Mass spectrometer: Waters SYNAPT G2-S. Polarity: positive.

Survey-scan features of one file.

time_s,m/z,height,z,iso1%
263,179.106,9.7e2,-,-
263,151.110,9.4e2,-,-
263,205.084,9.1e2,-,-
263,203.142,6.6e2,-,-
263,207.102,5.9e2,-,-
263,154.966,5.1e2,-,-
268,469.200,1.7e3,-,-
268,149.132,1.6e3,-,-
268,175.111,1.5e3,-,-
268,467.185,1.3e3,-,-
268,195.137,1.3e3,-,-
268,233.152,1.2e3,-,-
268,107.049,8.7e2,-,-
268,301.160,8.1e2,-,-
268,219.100,7.5e2,-,-
268,138.989,3.4e2,-,-
272,223.071,1.6e3,-,-
272,453.205,1.1e3,-,-
272,116.950,6.3e2,-,-
272,116.975,5.6e2,-,-
272,227.124,5.6e2,-,-
272,181.072,3.7e2,-,-
272,313.160,2.7e2,-,-
276,136.930,1.1e3,-,-
276,268.908,1.1e3,-,-
276,387.158,1.1e3,-,-
276,112.955,1.0e3,-,-
276,158.960,1.0e3,-,-
276,284.069,1.0e3,-,-
276,167.916,8.4e2,-,-
276,335.145,4.1e2,-,-
276,307.150,3.9e2,-,-
276,196.911,3.8e2,-,-
276,184.884,3.1e2,-,-
276,130.008,2.3e2,-,-
276,309.936,2.2e2,-,-
280,140.067,1.8e3,-,-
280,147.080,1.8e3,-,-
280,273.108,1.7e3,-,-
280,407.162,1.6e3,-,-
